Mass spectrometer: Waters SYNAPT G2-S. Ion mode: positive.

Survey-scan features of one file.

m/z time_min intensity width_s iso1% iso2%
196.964 0.71 6.1e2 28 - -
158.093 0.77 1.9e3 20 - -
123.056 0.77 1.6e3 29 - -
215.053 0.77 1.5e3 24 - -
218.987 0.77 1.4e3 32 - -
332.095 0.77 1.3e3 12 - -
219.048 0.77 1.2e3 12 - -
156.102 0.77 9.1e2 28 - -
171.149 0.77 8.9e2 40 - -
160.097 0.85 2.3e3 17 - -
164.071 0.85 2.2e3 17 - -
142.939 0.85 1.7e3 17 - -
144.066 0.85 1.7e3 20 - -
126.055 0.85 1.7e3 20 - -
169.060 0.85 1.6e3 17 - -
170.081 0.85 1.2e3 28 - -
127.050 0.85 1.0e3 17 - -
423.147 0.85 9.8e2 25 - -
186.110 0.85 9.7e2 24 - -
228.084 0.85 7.5e2 28 - -
147.077 0.85 6.8e2 20 - -
303.070 0.90 2.1e3 25 - -
112.040 0.90 2.1e3 15 - -
235.080 0.90 1.7e3 20 - -
154.086 0.90 1.6e3 17 - -
137.060 0.90 1.1e3 15 - -
258.980 0.90 9.9e2 20 - -
128.044 0.90 6.0e2 15 - -
124.051 0.98 1.9e3 15 - -
186.993 0.98 9.6e2 20 - -
223.938 0.98 9.4e2 15 - -
313.083 0.98 9.0e2 36 - -
173.961 0.98 8.2e2 40 - -
145.967 0.98 5.9e2 20 - -
212.054 1.04 2.4e3 16 - -
240.096 1.04 2.3e3 15 - -
230.103 1.04 2.3e3 20 - -
383.094 1.04 2.2e3 16 - -
184.108 1.04 2.1e3 16 - -
147.045 1.04 2.0e3 20 - -
150.056 1.04 1.8e3 32 - -
269.110 1.04 1.8e3 16 - -
184.097 1.04 1.5e3 23 - -
224.066 1.04 1.3e3 16 - -
229.033 1.04 1.2e3 36 - -
227.139 1.04 1.1e3 15 - -
124.992 1.04 9.9e2 16 - -
261.145 1.04 7.9e2 20 - -
274.165 1.04 5.8e2 16 - -
163.087 1.10 1.9e3 20 - -
273.975 1.10 1.2e3 15 - -
197.006 1.10 1.2e3 16 - -
238.093 1.10 1.1e3 12 - -
177.066 1.10 1.0e3 20 - -
385.117 1.10 9.3e2 28 - -
256.092 1.10 8.5e2 32 - -
121.076 1.10 7.9e2 20 - -
168.981 1.10 7.7e2 23 - -
408.125 1.10 7.4e2 25 - -
151.040 1.10 4.0e2 20 - -
121.065 1.18 2.3e3 20 - -
288.121 1.18 2.3e3 20 - -
169.048 1.18 2.0e3 20 - -
267.077 1.18 1.7e3 20 26 -
274.103 1.18 1.7e3 23 - -
167.081 1.18 1.6e3 32 - -
213.087 1.18 1.4e3 16 - -
119.017 1.18 1.4e3 13 - -
182.045 1.18 1.3e3 16 - -
281.074 1.18 5.5e2 28 - -
153.054 1.24 1.6e3 28 - -
165.016 1.24 1.1e3 16 - -
287.100 1.24 8.5e2 56 - -
208.097 1.24 8.3e2 32 - -
363.027 1.24 7.8e2 36 - -
196.059 1.31 1.8e3 21 - -
185.092 1.31 1.6e3 16 - -
237.087 1.31 9.6e2 21 - -
118.065 1.31 6.9e2 25 - -
375.222 1.31 6.2e2 40 - -
395.080 1.31 5.8e2 28 - -
301.053 1.31 5.0e2 25 - -
359.034 1.37 1.9e3 25 - -
199.058 1.37 1.6e3 25 - -
166.123 1.37 1.4e3 16 - -
197.044 1.37 1.3e3 20 - -
273.058 1.37 1.1e3 32 - -
151.062 1.37 1.0e3 16 - -
139.988 1.37 5.4e2 43 - -
144.993 1.37 4.5e2 35 - -
108.045 1.45 1.8e3 20 - -
244.061 1.45 1.8e3 32 - -
140.082 1.45 1.5e3 16 - -
157.014 1.45 1.4e3 23 - -
189.043 1.45 1.2e3 15 - -
294.105 1.45 6.2e2 32 - -
132.044 1.51 2.0e3 12 - -
268.910 1.51 1.2e3 20 - -
151.923 1.51 7.9e2 20 - -
167.917 1.51 7.0e2 20 - -
130.966 1.51 6.4e2 40 - -
192.948 1.51 6.0e2 20 - -
155.082 1.57 2.2e3 12 - -
279.093 1.57 1.9e3 36 - -
195.912 1.57 1.8e3 20 - -
196.133 1.57 1.4e3 15 - -
137.988 1.57 1.4e3 45 - -
190.933 1.57 1.3e3 32 - -
209.042 1.57 1.1e3 20 - -
190.046 1.57 9.5e2 20 - -
112.956 1.57 9.4e2 16 - -
126.972 1.57 7.1e2 28 - -
208.944 1.57 6.7e2 20 - -
191.941 1.57 5.9e2 33 - -
159.957 1.57 5.3e2 28 - -
132.066 1.70 1.8e3 17 - -
349.049 1.78 1.4e3 24 - -
182.044 1.78 1.3e3 21 - -
357.077 1.78 1.0e3 20 - -
162.022 1.78 9.7e2 20 - -
226.070 1.84 2.1e3 20 - -
126.055 1.84 1.7e3 21 - -
162.092 1.84 1.6e3 17 - -
206.118 1.92 2.3e3 34 - -
134.097 1.92 2.2e3 20 - -
264.123 1.92 2.1e3 34 - -
183.065 1.92 2.0e3 42 - -
241.119 1.92 1.9e3 29 - -
287.107 1.92 1.9e3 29 - -
210.076 1.92 1.8e3 41 - -
438.139 1.92 1.7e3 37 - -
297.094 1.92 1.6e3 29 - -
254.139 1.92 1.3e3 29 - -
358.112 1.92 1.3e3 25 - -
304.119 1.98 2.4e3 29 - -
396.128 1.98 2.4e3 37 - -
177.103 1.98 2.4e3 34 - -
225.123 1.98 2.3e3 37 - -
267.083 1.98 2.2e3 34 - -
168.101 1.98 2.0e3 24 - -
208.133 1.98 1.9e3 17 - -
244.097 1.98 1.9e3 34 - -
410.144 1.98 1.9e3 29 - -
121.065 1.98 1.7e3 29 - -
218.118 1.98 1.5e3 16 - -
208.061 1.98 1.3e3 29 - -
411.125 2.05 2.3e3 29 - -
199.095 2.05 2.1e3 37 - -
384.127 2.05 2.1e3 21 - -
306.134 2.05 2.1e3 37 - -
119.050 2.05 2.0e3 54 - -
246.112 2.05 2.0e3 24 - -
265.067 2.05 1.9e3 37 - -
370.112 2.05 1.9e3 29 - -
182.117 2.05 1.6e3 25 - -
351.106 2.05 1.5e3 45 - -
245.079 2.05 1.4e3 54 - -
313.087 2.05 1.3e3 25 - -
425.104 2.13 2.4e3 42 - -
211.095 2.13 2.3e3 29 - -
189.054 2.13 2.2e3 37 - -
424.126 2.13 2.1e3 37 - -
233.080 2.13 2.0e3 17 - -
279.084 2.13 2.0e3 44 - -
135.081 2.13 1.8e3 42 - -
369.115 2.13 1.6e3 49 - -
275.091 2.13 1.5e3 82 - -
161.096 2.19 1.9e3 29 - -
387.160 2.19 1.6e3 29 - -
105.070 2.19 1.5e3 61 - -
233.128 2.19 1.4e3 25 - -
260.128 2.19 1.2e3 41 - -
264.087 2.27 2.3e3 17 - -
286.108 2.41 2.3e3 20 - -
247.095 2.41 2.1e3 50 - -
247.057 2.41 2.1e3 37 - -
203.070 2.41 1.9e3 41 - -
224.030 2.41 1.9e3 12 - -
371.131 2.41 1.9e3 37 - -
323.109 2.41 1.5e3 32 - -
353.156 2.41 1.4e3 49 - -
119.086 2.41 1.3e3 62 - -
195.101 2.41 1.0e3 69 - -
180.139 2.47 2.0e3 20 - -
346.130 2.47 1.9e3 29 - -
405.079 2.47 1.8e3 32 - -
449.105 2.47 1.8e3 34 - -
318.227 2.47 1.7e3 25 - -
419.094 2.47 1.6e3 44 - -
403.100 2.47 1.2e3 24 - -
303.084 2.47 1.1e3 40 - -
145.065 2.47 9.5e2 40 - -
318.134 2.47 9.4e2 42 - -
279.119 2.47 8.0e2 20 - -
133.065 2.53 1.9e3 54 - -
245.118 2.53 1.5e3 32 - -
290.140 2.53 1.2e3 29 - -
436.124 2.53 9.9e2 20 - -
299.092 2.53 9.9e2 36 - -
471.182 2.53 9.3e2 20 - -
455.161 2.61 1.9e3 24 - -
131.086 2.61 1.7e3 46 - -
121.102 2.61 1.4e3 36 - -
229.086 2.61 1.2e3 29 - -
439.157 2.61 1.1e3 20 - -
467.151 2.61 1.1e3 66 - -
451.155 2.61 1.0e3 40 - -
263.089 2.67 2.3e3 50 - -
433.110 2.67 1.9e3 32 - -
306.097 2.67 1.8e3 20 - -
193.122 2.67 1.5e3 32 - -
371.128 2.67 1.4e3 29 - -
277.142 2.67 1.3e3 36 - -
453.172 2.67 1.2e3 29 - -
291.084 2.67 1.2e3 36 - -
237.111 2.67 1.1e3 44 - -
177.091 2.67 1.0e3 52 - -
291.119 2.67 9.8e2 36 - -
447.123 2.75 2.0e3 36 - -
121.065 2.75 1.9e3 17 - -
201.956 2.75 1.9e3 25 - -
175.075 2.75 1.3e3 49 - -
277.068 2.75 1.3e3 24 - -
173.096 2.75 8.7e2 70 - -
207.981 2.81 2.2e3 12 - -
217.122 2.81 9.0e2 57 - -
252.124 2.89 1.2e3 40 - -
239.126 2.89 1.0e3 60 - -
143.085 2.89 5.4e2 57 - -
427.192 2.94 1.6e3 12 - -
133.102 2.94 1.3e3 57 - -
235.132 2.94 9.3e2 57 - -
235.096 3.00 2.2e3 73 - -
405.114 3.00 1.9e3 54 - -
301.073 3.00 1.4e3 44 - -
128.062 3.00 9.3e2 33 - -
201.125 3.08 1.6e3 37 - -
273.074 3.08 1.2e3 20 - -
253.144 3.08 9.6e2 33 - -
116.071 3.08 9.0e2 33 - -
339.141 3.08 8.4e2 17 - -
261.075 3.08 8.3e2 28 - -
129.070 3.08 6.0e2 37 - -
288.101 3.08 5.5e2 41 - -
489.139 3.08 5.2e2 28 - -
219.101 3.14 2.0e3 49 - -
313.112 3.14 1.7e3 35 - -
315.124 3.14 9.9e2 48 - -
353.119 3.14 9.3e2 20 - -
416.074 3.14 7.6e2 53 - -
429.116 3.14 6.2e2 25 - -
207.112 3.14 5.7e2 60 - -
293.136 3.22 2.2e3 74 - -
275.127 3.22 1.3e3 53 - -
307.118 3.22 9.3e2 24 - -
219.138 3.22 5.7e2 85 - -
243.064 3.28 1.8e3 28 - -
337.162 3.28 1.0e3 33 - -
165.055 3.28 1.0e3 20 - -
183.065 3.28 1.0e3 33 - -
253.140 3.28 8.8e2 28 - -
152.986 3.28 4.2e2 40 - -
233.116 3.36 2.0e3 20 - -
137.096 3.36 1.8e3 25 - -
319.115 3.36 1.3e3 20 - -
229.141 3.36 1.1e3 24 - -
136.932 3.36 1.0e3 78 - -
301.078 3.36 9.6e2 20 - -
273.167 3.36 9.2e2 28 - -
244.097 3.36 6.4e2 40 - -
301.103 3.36 4.2e2 37 - -
269.136 3.42 2.2e3 28 - -
287.146 3.42 1.6e3 41 - -
448.253 3.42 1.1e3 24 - -
279.093 3.42 9.0e2 132 - -
371.166 3.42 8.4e2 48 - -
422.146 3.42 3.9e2 32 - -
231.063 3.48 2.1e3 25 - -
117.071 3.48 1.2e3 33 - -
379.138 3.48 9.4e2 15 - -
125.096 3.48 9.0e2 20 - -
257.081 3.48 6.2e2 28 - -
141.071 3.48 4.9e2 61 - -
330.135 3.48 4.6e2 32 - -
277.142 3.56 1.4e3 20 - -
110.976 3.56 8.2e2 25 - -
353.157 3.56 3.8e2 45 - -
461.105 3.61 1.8e3 40 - -
401.140 3.61 1.1e3 33 - -
369.113 3.61 1.0e3 36 - -
124.956 3.61 4.1e2 40 - -
191.941 3.69 2.3e3 17 - -
477.134 3.69 2.1e3 28 - -
387.162 3.69 2.0e3 25 - -
189.091 3.69 1.7e3 40 - -
149.096 3.69 1.5e3 20 - -
203.107 3.69 1.4e3 48 - -
221.117 3.69 1.3e3 25 - -
263.092 3.69 6.8e2 32 - -
271.095 3.75 5.4e2 33 - -
169.086 3.75 5.3e2 28 - -
389.121 3.83 6.3e2 28 - -
187.076 3.83 4.2e2 23 - -
423.125 3.89 1.7e3 32 - -
273.075 3.89 1.5e3 28 - -
443.151 3.89 1.4e3 23 - -
410.148 3.89 1.0e3 53 - -
421.145 3.89 6.6e2 32 - -
237.149 3.89 4.2e2 61 - -
398.065 3.89 3.3e2 20 - -
367.136 3.95 1.4e3 15 - -
223.130 4.03 1.2e3 16 - -
233.013 4.03 1.1e3 25 - -
268.097 4.03 7.5e2 64 - -
341.158 4.03 4.6e2 36 - -
364.059 4.08 1.9e3 24 - -
377.084 4.08 8.9e2 16 - -
531.143 4.08 8.2e2 28 - -
473.198 4.16 1.8e3 20 35 -
287.089 4.16 1.8e3 25 - -
135.081 4.16 1.5e3 40 - -
193.132 4.16 9.9e2 16 - -
301.074 4.16 9.5e2 65 - -
489.136 4.16 3.8e2 41 - -
477.165 4.16 3.7e2 40 - -
413.140 4.22 2.2e3 24 - -
149.096 4.22 1.5e3 17 - -
342.087 4.30 2.1e3 12 - -
209.115 4.30 1.9e3 15 - -
164.065 4.30 1.5e3 12 - -
275.126 4.30 1.4e3 32 - -
421.111 4.30 1.1e3 12 - -
317.099 4.30 1.1e3 25 - -
414.269 4.30 6.6e2 90 - -
258.113 4.30 6.0e2 28 - -
145.064 4.30 5.6e2 53 - -
163.113 4.30 4.9e2 28 - -
207.064 4.30 4.5e2 36 - -
469.203 4.36 2.4e3 25 - -
173.055 4.36 1.3e3 20 - -
177.127 4.36 1.1e3 25 - -
138.055 4.36 7.2e2 36 - -
435.123 4.36 6.7e2 56 - -
235.095 4.36 6.3e2 48 - -
501.139 4.36 3.1e2 35 - -
215.107 4.36 2.6e2 41 - -
182.058 4.42 9.2e2 77 - -
217.105 4.42 5.4e2 108 - -
193.917 4.42 4.8e2 96 - -
179.917 4.42 4.8e2 116 - -
140.069 4.50 1.9e3 198 - -
387.162 4.50 1.6e3 33 - -
147.118 4.50 1.5e3 16 - -
450.174 4.50 1.4e3 41 - -
301.163 4.50 1.2e3 20 - -
273.110 4.50 8.8e2 56 - -
189.127 4.50 5.4e2 32 - -
433.112 4.50 3.8e2 41 - -
209.940 4.55 1.4e3 96 - -
239.141 4.55 1.3e3 16 - -
250.900 4.55 1.2e3 119 - -
192.948 4.55 1.1e3 72 - -
221.116 4.55 7.3e2 33 - -
223.907 4.55 5.9e2 53 - -
445.151 4.55 3.9e2 28 - -
307.151 4.55 3.9e2 56 - -
179.070 4.55 3.7e2 36 - -
309.131 4.55 3.3e2 41 - -
143.960 4.55 3.0e2 56 - -
287.128 4.55 2.0e2 31 - -
293.136 4.63 2.2e3 20 - -
130.967 4.63 1.4e3 91 - -
379.098 4.63 1.4e3 16 - -
297.167 4.63 9.7e2 33 - -
114.972 4.63 8.3e2 182 - -
273.076 4.63 2.1e2 28 - -
291.120 4.69 1.9e3 25 - -
411.161 4.69 1.8e3 36 - -
486.232 4.69 1.1e3 40 - -
157.102 4.69 9.0e2 40 - -
147.080 4.69 7.2e2 20 - -
185.132 4.69 6.3e2 21 - -
153.069 4.69 5.5e2 61 - -
222.959 4.69 3.8e2 104 - -
177.091 4.69 3.3e2 36 - -
193.931 4.69 3.3e2 25 - -
197.916 4.69 3.0e2 64 - -
111.969 4.69 3.0e2 72 - -
329.098 4.69 2.1e2 28 - -
229.087 4.77 2.0e3 16 - -
191.143 4.77 1.3e3 25 - -
131.951 4.77 6.3e2 177 - -
102.013 4.77 3.6e2 56 - -
457.203 4.83 2.1e3 25 - -
142.967 4.83 9.8e2 191 - -
184.885 4.83 5.8e2 124 - -
400.162 4.83 5.7e2 20 - -
192.930 4.83 4.1e2 36 - -
135.993 4.83 4.0e2 81 - -
309.081 4.83 3.9e2 23 - -
